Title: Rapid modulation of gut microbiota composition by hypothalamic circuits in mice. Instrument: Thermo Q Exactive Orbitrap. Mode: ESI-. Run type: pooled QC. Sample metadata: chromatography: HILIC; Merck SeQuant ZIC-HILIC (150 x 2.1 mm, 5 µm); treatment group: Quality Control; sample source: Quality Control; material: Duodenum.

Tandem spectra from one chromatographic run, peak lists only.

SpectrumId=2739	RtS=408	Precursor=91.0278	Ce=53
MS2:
80.9707|73.68%
71.1974|100.00%

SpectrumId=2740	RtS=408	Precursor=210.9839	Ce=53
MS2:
91.9916|100.00%
77.0432|51.17%
76.0014|46.39%
57.0012|46.44%

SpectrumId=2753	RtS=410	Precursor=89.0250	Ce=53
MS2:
89.0251|100.00%
64.3506|3.27%

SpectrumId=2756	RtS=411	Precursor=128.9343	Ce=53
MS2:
124.7628|24.56%
104.8831|20.09%
100.3368|22.96%
94.4361|20.47%
91.9923|100.00%
84.9437|70.17%
57.6731|20.12%
56.5517|18.42%

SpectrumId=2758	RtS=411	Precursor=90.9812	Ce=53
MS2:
86.1063|100.00%
52.7246|80.86%

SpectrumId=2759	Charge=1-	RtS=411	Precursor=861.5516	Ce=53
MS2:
861.5549|16.49%
849.1537|5.91%
803.7017|6.02%
789.9803|6.48%
491.7382|5.57%
209.9869|4.62%
96.9704|5.54%
86.0713|4.64%
78.9594|100.00%
70.0433|4.45%

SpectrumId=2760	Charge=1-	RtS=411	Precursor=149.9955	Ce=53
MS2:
91.9900|100.00%
91.1248|39.70%
90.2960|35.55%
78.7542|37.35%
64.6485|33.64%
58.6752|35.08%
55.2191|31.08%

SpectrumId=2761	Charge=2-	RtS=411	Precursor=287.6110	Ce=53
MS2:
194.8822|51.37%
189.6531|51.42%
114.4212|58.45%
96.9612|100.00%
79.9579|78.37%
59.0008|54.88%

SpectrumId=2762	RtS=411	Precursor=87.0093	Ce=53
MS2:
79.6987|100.00%

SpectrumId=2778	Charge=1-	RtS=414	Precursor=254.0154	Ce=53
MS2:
61.9884|100.00%

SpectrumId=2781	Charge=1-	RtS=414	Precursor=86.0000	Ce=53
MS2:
86.0002|100.00%
68.1804|7.95%
60.1903|8.44%

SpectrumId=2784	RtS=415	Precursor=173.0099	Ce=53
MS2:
170.0435|85.99%
152.9358|76.37%
100.0431|69.29%
91.9924|100.00%
87.9797|77.93%
86.1007|68.95%

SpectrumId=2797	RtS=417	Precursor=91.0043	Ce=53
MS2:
83.0103|90.87%
73.9945|86.57%
71.0636|98.93%
70.2562|82.08%
64.6676|100.00%
60.1802|75.00%

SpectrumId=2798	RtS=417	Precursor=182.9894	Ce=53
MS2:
112.9869|26.76%
68.9958|100.00%

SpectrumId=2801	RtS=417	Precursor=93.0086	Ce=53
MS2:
93.0103|100.00%
70.9056|24.29%
65.9984|23.05%
65.0146|98.78%
64.0067|39.67%

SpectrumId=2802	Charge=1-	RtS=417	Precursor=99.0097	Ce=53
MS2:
71.0141|100.00%
65.6375|20.37%
65.3815|22.16%

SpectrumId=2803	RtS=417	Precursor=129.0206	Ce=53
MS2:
118.0259|11.25%
91.9915|30.32%
84.9437|100.00%
67.0191|27.66%
51.0340|10.11%

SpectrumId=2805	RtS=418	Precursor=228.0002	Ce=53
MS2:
113.9924|74.27%
112.9896|45.14%
98.0649|55.86%
93.1036|38.62%
91.9922|85.11%
86.1207|44.80%
79.9579|100.00%
68.9958|49.44%
56.9603|44.31%

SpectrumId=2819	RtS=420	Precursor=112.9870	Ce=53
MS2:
112.9871|3.63%
68.9959|100.00%

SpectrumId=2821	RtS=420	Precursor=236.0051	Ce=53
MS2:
176.5522|2.47%
101.2693|2.10%
91.9924|5.72%
87.3292|2.16%
74.2734|2.08%
66.4431|2.13%
61.9883|100.00%

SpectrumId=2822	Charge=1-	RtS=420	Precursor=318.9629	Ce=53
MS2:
126.9377|14.44%
91.9912|13.54%
82.9466|100.00%
76.8844|7.81%

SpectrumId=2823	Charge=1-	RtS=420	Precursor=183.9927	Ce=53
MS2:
137.9071|4.29%
137.8569|5.22%
113.9904|15.53%
112.9869|7.65%
69.9993|41.75%
68.9959|100.00%
55.0691|3.37%

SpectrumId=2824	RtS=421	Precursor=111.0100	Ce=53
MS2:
111.0102|72.46%
91.9929|43.70%
83.9458|34.30%
83.0143|100.00%
55.0188|69.34%

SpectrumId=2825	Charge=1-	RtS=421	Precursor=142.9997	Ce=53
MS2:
143.0007|100.00%
91.9934|64.60%
71.0145|64.45%
63.8865|51.66%

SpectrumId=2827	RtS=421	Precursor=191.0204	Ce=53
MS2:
112.9895|100.00%
102.9496|39.97%
91.9921|77.54%
87.9259|37.16%
87.0093|34.59%
83.9998|27.61%
71.0141|87.99%
59.0137|57.71%

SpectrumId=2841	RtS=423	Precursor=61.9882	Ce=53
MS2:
61.9884|100.00%

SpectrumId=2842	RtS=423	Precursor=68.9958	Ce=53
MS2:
57.2916|100.00%
54.9430|90.47%

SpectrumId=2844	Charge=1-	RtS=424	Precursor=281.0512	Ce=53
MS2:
112.9899|100.00%
91.9927|59.62%
89.0255|55.22%
71.0141|45.73%

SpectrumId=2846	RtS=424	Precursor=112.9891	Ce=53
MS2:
112.9870|4.00%
68.9959|100.00%

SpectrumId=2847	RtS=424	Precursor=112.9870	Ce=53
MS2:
112.9869|3.56%
68.9958|100.00%

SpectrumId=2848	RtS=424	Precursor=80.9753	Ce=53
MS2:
70.8019|100.00%
66.3238|75.51%
55.5975|67.41%
51.3881|88.22%

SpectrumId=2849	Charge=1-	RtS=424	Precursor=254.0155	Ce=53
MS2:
91.9934|7.04%
91.9886|5.27%
63.9926|39.36%
61.9884|100.00%

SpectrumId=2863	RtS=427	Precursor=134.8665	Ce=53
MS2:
134.8669|100.00%
92.0265|15.64%
91.9926|7.43%
89.0248|7.35%
65.0144|15.33%

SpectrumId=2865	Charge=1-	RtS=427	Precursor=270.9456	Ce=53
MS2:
78.9193|100.00%

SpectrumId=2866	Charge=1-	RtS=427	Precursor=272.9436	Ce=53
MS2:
80.9173|100.00%

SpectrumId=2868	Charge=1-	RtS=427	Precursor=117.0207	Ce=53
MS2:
117.0212|34.08%
91.9917|26.59%
76.0854|11.10%
75.0038|10.58%
73.0297|100.00%
70.9575|12.48%

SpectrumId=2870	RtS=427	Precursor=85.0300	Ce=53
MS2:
82.4271|100.00%
80.1824|94.74%

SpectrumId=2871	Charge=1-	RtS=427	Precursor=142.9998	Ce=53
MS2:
140.9005|80.47%
115.0054|87.40%
106.5903|79.79%
106.0523|90.77%
86.6989|100.00%
80.1701|80.32%
64.8282|91.06%
63.7396|76.51%
60.3697|78.71%
60.1979|72.85%

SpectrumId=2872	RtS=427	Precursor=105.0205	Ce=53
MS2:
105.0207|100.00%
86.0852|19.69%
76.9847|16.21%
75.0092|23.80%
72.9935|33.28%
59.0138|34.62%

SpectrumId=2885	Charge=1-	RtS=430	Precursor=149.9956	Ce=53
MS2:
149.9958|100.00%
75.9826|42.09%
74.0356|34.42%
56.0682|30.30%
53.9646|29.22%

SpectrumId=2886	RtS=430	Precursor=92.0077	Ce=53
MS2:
78.4620|100.00%
74.7053|91.83%
63.8327|88.30%

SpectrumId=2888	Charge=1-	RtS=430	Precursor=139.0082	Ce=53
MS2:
80.9657|100.00%
79.9579|2.72%

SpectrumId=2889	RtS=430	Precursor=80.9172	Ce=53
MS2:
80.9656|11.29%
80.9173|100.00%

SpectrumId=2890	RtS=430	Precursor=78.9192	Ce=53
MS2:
78.9193|100.00%

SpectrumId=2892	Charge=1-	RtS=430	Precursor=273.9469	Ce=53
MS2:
91.9897|4.44%
80.9173|100.00%

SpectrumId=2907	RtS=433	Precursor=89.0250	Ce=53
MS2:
89.0251|100.00%
81.0946|1.84%
74.0710|1.82%
71.0139|2.65%
56.0464|1.72%

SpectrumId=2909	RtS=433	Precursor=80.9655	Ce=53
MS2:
80.9656|33.52%
80.9173|100.00%

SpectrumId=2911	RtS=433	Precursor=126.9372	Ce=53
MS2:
91.9894|9.16%
82.9465|69.38%
80.9173|100.00%
75.0791|4.20%

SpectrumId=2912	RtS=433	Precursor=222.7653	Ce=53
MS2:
222.7655|71.48%
186.7803|3.70%
135.0119|3.91%
91.9917|7.00%
80.9172|75.05%
78.9192|100.00%

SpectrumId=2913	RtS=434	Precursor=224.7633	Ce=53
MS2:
224.7637|43.73%
91.9898|6.27%
80.9173|100.00%
78.9193|30.59%

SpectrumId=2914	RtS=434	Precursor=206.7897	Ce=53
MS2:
206.7896|15.97%
186.8842|7.90%
91.9932|15.38%
91.9877|12.40%
80.9655|9.05%
80.9173|100.00%
78.9193|70.41%
56.0413|5.58%

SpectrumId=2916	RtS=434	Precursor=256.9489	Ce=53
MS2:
234.9915|8.64%
189.8908|9.81%
163.0132|9.14%
91.9900|15.50%
87.0094|14.04%
80.9172|100.00%
78.9192|14.59%
77.9544|7.59%
60.0049|7.87%

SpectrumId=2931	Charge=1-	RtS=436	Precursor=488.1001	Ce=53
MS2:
348.0873|14.58%
143.0476|4.63%
141.0686|2.30%
128.0368|5.43%
91.9935|2.08%
87.0572|2.53%
80.9656|100.00%
74.0251|6.00%
58.0299|3.58%

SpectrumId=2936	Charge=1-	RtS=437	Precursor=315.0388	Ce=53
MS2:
274.7950|3.43%
149.1534|2.65%
106.6613|2.54%
103.3523|2.73%
88.7788|2.90%
84.1673|2.74%
80.9656|100.00%
71.1880|2.75%
70.2906|2.75%
70.1728|2.92%

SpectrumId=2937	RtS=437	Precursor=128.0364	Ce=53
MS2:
128.0372|100.00%
117.0011|39.50%
90.0047|34.23%
60.0530|32.20%

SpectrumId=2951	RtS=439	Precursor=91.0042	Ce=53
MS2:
84.7563|93.12%
83.4256|88.82%
79.1759|100.00%
67.6670|85.64%

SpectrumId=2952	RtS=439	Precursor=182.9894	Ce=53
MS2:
112.9872|27.10%
68.9958|100.00%

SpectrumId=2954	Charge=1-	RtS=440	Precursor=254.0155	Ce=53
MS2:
61.9883|100.00%

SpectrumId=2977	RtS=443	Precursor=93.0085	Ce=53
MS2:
93.0103|100.00%
65.9984|38.60%
65.0146|64.21%
64.0067|30.86%

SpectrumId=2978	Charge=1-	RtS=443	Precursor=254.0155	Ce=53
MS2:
91.9898|3.24%
62.9853|3.90%
61.9883|100.00%

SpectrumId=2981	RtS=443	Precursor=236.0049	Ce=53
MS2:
91.9950|5.04%
91.9888|14.33%
74.9242|2.73%
61.9884|100.00%

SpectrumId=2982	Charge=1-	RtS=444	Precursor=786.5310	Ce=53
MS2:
786.5334|10.65%
283.2645|14.78%
279.2334|2.78%
152.9968|4.53%
91.9936|3.88%
78.9594|100.00%

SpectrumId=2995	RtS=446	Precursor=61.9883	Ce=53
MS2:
61.9884|100.00%
